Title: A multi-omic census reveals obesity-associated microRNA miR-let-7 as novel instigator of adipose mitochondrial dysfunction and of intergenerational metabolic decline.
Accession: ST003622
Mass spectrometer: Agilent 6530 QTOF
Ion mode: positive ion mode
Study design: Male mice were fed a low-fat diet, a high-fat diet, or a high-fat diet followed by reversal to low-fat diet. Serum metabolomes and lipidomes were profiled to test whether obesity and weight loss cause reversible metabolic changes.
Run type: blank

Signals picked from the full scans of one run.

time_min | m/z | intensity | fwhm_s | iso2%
3.99 | 539.182 | 1.1e3 | 2 | -
3.99 | 113.963 | 9.3e2 | 14 | -
3.99 | 124.085 | 8.8e2 | 3 | -
3.99 | 172.955 | 7.7e2 | 6 | -
3.99 | 100.157 | 2.8e3 | 9 | -
3.99 | 316.194 | 1.9e3 | 4 | -
3.99 | 146.042 | 1.3e3 | 2 | -
3.99 | 130.046 | 1.1e3 | 3 | -
4.00 | 235.117 | 2.4e3 | 2 | -
4.00 | 571.194 | 2.3e3 | 1 | -
4.00 | 207.123 | 1.7e3 | 2 | -
4.00 | 103.040 | 1.5e3 | 2 | -
4.00 | 298.182 | 1.0e3 | 3 | -
4.00 | 200.088 | 2.4e3 | 2 | -
4.01 | 313.064 | 3.1e3 | 3 | -
4.01 | 203.092 | 1.1e3 | 6 | -
4.01 | 123.055 | 8.9e2 | 3 | -
4.02 | 505.114 | 2.2e3 | 2 | -
4.02 | 227.174 | 2.0e3 | 2 | -
4.02 | 415.046 | 1.2e3 | 2 | -
4.02 | 200.995 | 8.6e2 | 5 | -
4.02 | 413.263 | 1.4e3 | 9 | -
4.03 | 267.108 | 8.0e2 | 2 | -
4.03 | 428.249 | 2.1e3 | 2 | -
4.03 | 289.090 | 1.8e3 | 2 | -
4.03 | 450.222 | 1.1e3 | 2 | -
4.03 | 291.139 | 1.1e3 | 1 | -
4.03 | 429.245 | 8.2e2 | 2 | -
4.03 | 199.091 | 7.7e2 | 2 | -
4.04 | 139.964 | 1.2e3 | 16 | -
4.04 | 262.132 | 1.2e3 | 3 | -
4.04 | 184.984 | 1.2e3 | 10 | -
4.04 | 115.086 | 1.2e3 | 9 | -
4.04 | 345.155 | 1.2e3 | 5 | -
4.04 | 199.140 | 9.4e2 | 4 | -
4.05 | 190.144 | 2.8e3 | 1 | -
4.05 | 173.076 | 1.6e3 | 3 | -
4.05 | 583.208 | 1.2e3 | 2 | -
4.05 | 115.084 | 1.1e3 | 5 | -
4.05 | 487.155 | 1.5e3 | 2 | -
